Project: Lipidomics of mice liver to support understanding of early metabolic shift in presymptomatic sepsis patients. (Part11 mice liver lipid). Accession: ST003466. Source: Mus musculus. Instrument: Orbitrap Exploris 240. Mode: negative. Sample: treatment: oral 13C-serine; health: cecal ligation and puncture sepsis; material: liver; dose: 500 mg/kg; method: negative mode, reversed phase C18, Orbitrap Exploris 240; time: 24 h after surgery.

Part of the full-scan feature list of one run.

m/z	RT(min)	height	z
1175.181	13.41	1.3e5	-
1020.222	13.41	1.2e5	1
1019.222	13.41	1.0e5	-
792.612	13.41	9.4e4	-
951.233	13.42	3.3e5	1
955.232	13.42	6.4e4	-
1015.198	13.45	1.3e5	-
692.339	13.46	2.0e5	1
818.627	13.46	1.7e5	1
624.557	13.47	2.7e5	1
1180.199	13.47	8.8e4	-
692.544	13.47	8.7e4	-
1024.176	13.48	3.1e5	-
232.915	13.48	1.4e5	-
641.547	13.48	1.4e5	-
614.528	13.48	1.4e5	1
238.932	13.48	1.3e5	-
384.935	13.48	1.1e5	-
572.851	13.48	1.0e5	-
504.864	13.48	9.9e4	-
1037.196	13.48	9.1e4	-
1039.197	13.48	8.9e4	-
1125.178	13.48	8.3e4	1
650.572	13.48	7.4e4	-
395.908	13.48	7.3e4	-
530.867	13.48	6.4e4	-
706.821	13.48	6.0e4	-
879.142	13.49	1.8e5	1
1100.090	13.49	9.3e4	-
362.940	13.49	9.2e4	-
498.847	13.49	8.7e4	-
1102.087	13.49	8.0e4	-
316.887	13.49	7.8e4	-
231.917	13.49	5.8e4	-
618.221	13.49	5.7e4	-
721.413	13.50	5.7e4	-
702.809	13.50	5.6e4	-
728.560	13.51	2.3e5	1
868.643	13.51	1.4e5	-
436.877	13.51	1.1e5	-
830.603	13.51	1.1e5	-
872.577	13.51	1.0e5	1
204.940	13.51	7.4e4	-
964.211	13.52	1.4e5	-
906.227	13.52	1.2e5	-
593.122	13.52	1.1e5	-
294.953	13.52	1.1e5	-
327.921	13.52	6.7e4	-
368.889	13.53	1.8e5	-
757.543	13.53	1.4e5	-
817.178	13.53	1.3e5	1
743.139	13.53	1.2e5	-
905.228	13.53	1.2e5	-
829.505	13.53	1.0e5	1
744.140	13.53	1.0e5	-
825.531	13.53	1.0e5	-
703.507	13.53	9.2e4	1
814.642	13.53	6.7e4	-
594.123	13.53	6.6e4	-
640.839	13.53	6.4e4	-
300.902	13.54	1.4e5	-
712.837	13.54	8.6e4	-
598.854	13.54	6.2e4	-
893.156	13.56	1.4e5	1
1128.177	13.56	1.3e5	-
367.906	13.56	9.5e4	-
1007.166	13.56	8.5e4	-
1156.186	13.56	6.4e4	-
803.106	13.58	2.0e5	1
1154.188	13.58	1.3e5	-
1152.189	13.58	1.2e5	-
535.288	13.58	1.0e5	-
495.221	13.58	7.9e4	-
1061.636	13.59	3.5e5	1
1129.625	13.59	1.6e5	1
971.653	13.59	1.5e5	-
870.656	13.59	1.5e5	-
932.622	13.59	1.4e5	-
1016.723	13.59	1.3e5	-
1045.591	13.59	1.2e5	-
1179.201	13.59	1.2e5	-
676.588	13.59	1.1e5	-
1000.606	13.59	1.1e5	-
1041.635	13.59	1.1e5	-
1003.601	13.59	9.8e4	-
666.558	13.59	6.4e4	-
874.665	13.60	3.5e5	1
844.643	13.60	3.0e5	1
942.647	13.60	3.0e5	1
1293.236	13.60	2.7e5	1
1123.608	13.60	2.5e5	1
909.636	13.60	2.3e5	1
1009.625	13.60	2.3e5	1
1286.280	13.60	2.3e5	1
941.636	13.60	2.2e5	-
973.649	13.60	2.1e5	1
227.493	13.60	1.8e5	-
207.976	13.60	1.3e5	-
1199.288	13.61	3.5e5	-
730.575	13.61	2.9e5	1
1301.168	13.61	2.7e5	1
1252.148	13.61	2.5e5	1
387.097	13.61	2.4e5	-
201.071	13.61	2.4e5	-
203.074	13.61	2.3e5	-
1176.184	13.61	2.1e5	1
983.619	13.61	2.1e5	1
1191.594	13.61	1.8e5	1
1186.266	13.61	1.8e5	1
1187.749	13.61	1.6e5	1
1217.255	13.61	1.6e5	1
1051.606	13.61	1.5e5	-
1087.127	13.61	1.4e5	1
227.496	13.61	1.0e5	-
1119.592	13.61	9.3e4	-
1002.602	13.61	8.3e4	-
961.618	13.62	2.8e5	1
821.630	13.62	2.5e5	1
1085.128	13.62	1.3e5	1
1103.609	13.62	1.0e5	-
491.359	13.63	3.5e5	1
889.617	13.63	2.0e5	-
1029.605	13.63	1.7e5	1
1175.184	13.63	1.6e5	-
1229.205	13.63	1.4e5	1
1035.621	13.63	1.4e5	1
1021.219	13.63	1.2e5	1
905.228	13.63	8.8e4	-
657.512	13.64	2.1e5	1
1019.221	13.64	1.5e5	-
928.624	13.64	1.3e5	-
941.204	13.64	1.0e5	-
957.605	13.64	9.8e4	-
1155.186	13.64	8.1e4	-
729.473	13.65	3.2e5	1
725.500	13.65	1.6e5	-
608.331	13.65	1.3e5	1
1153.187	13.65	1.3e5	-
738.370	13.66	8.5e4	-
502.137	13.66	8.1e4	-
728.339	13.66	7.7e4	-
886.654	13.66	5.7e4	1
1161.231	13.67	9.4e4	1
221.842	13.67	8.5e4	-
1159.238	13.67	6.7e4	1
215.868	13.68	5.6e4	-
780.591	13.70	2.3e5	1
683.528	13.70	1.8e5	1
754.575	13.70	1.4e5	1
751.513	13.70	1.3e5	1
755.489	13.70	1.1e5	1
1277.098	13.70	5.7e4	1
219.845	13.71	1.2e5	-
261.892	13.71	7.6e4	-
756.354	13.71	6.9e4	-
801.531	13.72	2.6e5	1
679.507	13.72	9.1e4	1
814.401	13.72	7.2e4	-
849.513	13.72	6.7e4	-
805.505	13.73	2.2e5	1
732.546	13.73	1.2e5	-
804.372	13.73	1.1e5	1
1065.224	13.73	9.6e4	1
750.534	13.73	6.9e4	-
723.515	13.73	6.1e4	1
816.399	13.73	5.8e4	-
906.229	13.75	2.9e5	1
639.128	13.75	2.0e5	1
715.573	13.75	6.7e4	-
941.205	13.76	3.0e5	1
905.228	13.76	2.8e5	-
968.224	13.76	1.9e5	1
743.139	13.76	1.8e5	-
744.139	13.76	1.4e5	1
964.210	13.76	1.2e5	1
782.606	13.77	1.3e5	1
1217.136	13.77	1.2e5	1
207.837	13.78	6.9e4	-
824.579	13.80	9.4e4	1
778.568	13.81	1.4e5	1
840.572	13.81	8.9e4	1
321.904	13.81	7.3e4	-
651.550	13.82	2.5e5	1
752.550	13.82	1.0e5	1
204.974	13.82	7.0e4	-
922.659	13.83	2.9e5	1
1057.244	13.83	1.5e5	-
1235.143	13.83	1.1e5	1
990.648	13.83	7.2e4	-
708.539	13.83	6.0e4	-
965.195	13.84	3.0e5	-
967.194	13.84	2.9e5	1
527.447	13.84	2.3e5	1
709.541	13.84	2.0e5	1
777.531	13.84	1.5e5	1
871.661	13.84	1.5e5	1
1056.245	13.84	1.4e5	-
927.677	13.84	1.1e5	1
875.145	13.84	1.1e5	1
1379.113	13.84	6.6e4	1
